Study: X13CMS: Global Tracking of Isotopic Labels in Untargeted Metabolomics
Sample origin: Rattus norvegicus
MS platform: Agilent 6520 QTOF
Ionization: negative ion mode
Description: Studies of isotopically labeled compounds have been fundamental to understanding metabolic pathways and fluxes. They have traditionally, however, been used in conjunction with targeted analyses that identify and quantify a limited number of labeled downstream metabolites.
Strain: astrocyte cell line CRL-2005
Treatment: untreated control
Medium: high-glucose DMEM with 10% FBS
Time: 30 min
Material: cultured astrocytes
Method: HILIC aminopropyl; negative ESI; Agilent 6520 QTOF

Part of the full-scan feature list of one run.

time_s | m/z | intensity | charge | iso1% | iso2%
1056 | 789.942 | 4.2e3 | - | - | -
1056 | 871.945 | 4.0e3 | - | - | -
1056 | 201.044 | 3.1e3 | - | - | -
1056 | 907.975 | 3.0e3 | - | - | -
1056 | 880.980 | 2.9e3 | - | - | -
1056 | 1246.898 | 2.7e3 | - | - | -
1056 | 1165.891 | 2.6e3 | 1 | 90 | -
1056 | 967.957 | 2.5e3 | - | - | -
1056 | 1318.877 | 2.5e3 | - | - | -
1056 | 1199.921 | 2.5e3 | - | - | -
1056 | 1274.879 | 2.4e3 | - | - | -
1057 | 719.962 | 3.1e3 | - | - | -
1057 | 777.925 | 3.1e3 | - | - | -
1057 | 1089.945 | 2.9e3 | - | - | -
1057 | 849.913 | 2.8e3 | - | - | -
1058 | 912.951 | 1.2e4 | - | - | -
1058 | 1217.911 | 3.3e3 | - | - | -
1058 | 1095.903 | 3.1e3 | - | - | -
1058 | 1037.940 | 3.1e3 | - | - | -
1058 | 1182.946 | 3.0e3 | - | - | -
1058 | 1102.960 | 2.9e3 | - | - | -
1058 | 1047.941 | 2.6e3 | - | - | -
1058 | 1117.920 | 2.6e3 | 1 | 99 | -
1058 | 962.961 | 2.6e3 | - | - | -
1058 | 1078.445 | 2.6e3 | - | - | -
1058 | 1340.889 | 2.4e3 | - | - | -
1059 | 914.948 | 9.4e3 | - | - | -
1059 | 790.941 | 5.2e3 | 2 | 49 | -
1059 | 1024.931 | 3.9e3 | - | - | -
1059 | 867.002 | 3.6e3 | - | - | -
1059 | 844.950 | 2.8e3 | - | - | -
1059 | 861.430 | 2.7e3 | - | - | -
1059 | 1316.862 | 2.4e3 | - | - | -
1060 | 971.915 | 4.2e3 | - | - | -
1060 | 776.004 | 3.4e3 | - | - | -
1060 | 791.938 | 3.3e3 | - | - | -
1060 | 982.917 | 2.7e3 | - | - | -
1060 | 821.973 | 2.6e3 | - | - | -
1060 | 1282.910 | 2.5e3 | - | - | -
1060 | 1177.891 | 2.5e3 | - | - | -
1061 | 611.989 | 4.6e3 | - | - | -
1061 | 752.943 | 3.7e3 | - | - | -
1061 | 1276.865 | 3.2e3 | - | - | -
1061 | 1055.912 | 2.9e3 | - | - | -
1061 | 1207.892 | 2.5e3 | - | - | -
1061 | 1234.873 | 2.5e3 | - | - | -
1062 | 972.906 | 6.3e3 | - | - | -
1062 | 930.905 | 3.8e3 | - | - | -
1062 | 861.926 | 3.7e3 | - | - | -
1062 | 1206.921 | 3.2e3 | - | - | -
1062 | 1059.940 | 2.5e3 | - | - | -
1062 | 1153.884 | 2.4e3 | - | - | -
1063 | 1001.900 | 3.0e3 | - | - | -
1063 | 902.429 | 2.9e3 | - | - | -
1063 | 784.974 | 2.9e3 | - | - | -
1063 | 1270.885 | 2.6e3 | - | - | -
1063 | 1164.877 | 2.5e3 | - | - | -
1063 | 1440.856 | 2.4e3 | - | - | -
1063 | 802.467 | 2.4e3 | - | - | -
1063 | 1171.917 | 2.4e3 | - | - | -
1063 | 943.430 | 2.4e3 | - | - | -
1063 | 1137.903 | 2.3e3 | - | - | -
1064 | 983.927 | 4.4e3 | - | - | -
1064 | 694.004 | 4.3e3 | - | - | -
1064 | 896.961 | 3.3e3 | - | - | -
1064 | 1135.908 | 3.3e3 | - | - | -
1064 | 809.927 | 2.9e3 | - | - | -
1064 | 1000.887 | 2.7e3 | - | - | -
1064 | 1084.892 | 2.4e3 | - | - | -
1065 | 427.017 | 7.3e3 | - | - | -
1065 | 1052.911 | 4.5e3 | - | - | -
1065 | 737.918 | 3.8e3 | - | - | -
1065 | 798.995 | 3.7e3 | - | - | -
1065 | 1082.891 | 3.0e3 | - | - | -
1065 | 1147.901 | 2.7e3 | - | - | -
1065 | 984.432 | 2.4e3 | - | - | -
1066 | 99.006 | 9.6e3 | - | - | -
1066 | 778.928 | 5.0e3 | - | - | -
1066 | 365.980 | 4.7e3 | - | - | -
1066 | 834.949 | 3.2e3 | - | - | -
1066 | 914.443 | 3.1e3 | - | - | -
1066 | 791.928 | 3.0e3 | - | - | -
1066 | 1246.876 | 2.6e3 | - | - | -
1066 | 1358.865 | 2.6e3 | - | - | -
1066 | 1025.432 | 2.5e3 | - | - | -
1067 | 970.911 | 5.4e3 | - | - | -
1067 | 860.929 | 4.7e3 | - | - | -
1067 | 842.949 | 3.9e3 | - | - | -
1067 | 1112.867 | 3.7e3 | - | - | -
1067 | 708.936 | 3.3e3 | - | - | -
1067 | 943.927 | 3.3e3 | - | - | -
1067 | 1025.920 | 3.2e3 | - | - | -
1067 | 900.930 | 3.1e3 | - | - | -
1067 | 594.970 | 2.9e3 | - | - | -
1067 | 707.935 | 2.8e3 | - | - | -
1067 | 1071.872 | 2.6e3 | - | - | -
1067 | 1299.882 | 2.6e3 | - | - | -
1067 | 1259.882 | 2.6e3 | 1 | 101 | -
1067 | 1152.865 | 2.4e3 | - | - | -
1067 | 1013.904 | 3.1e3 | - | - | -
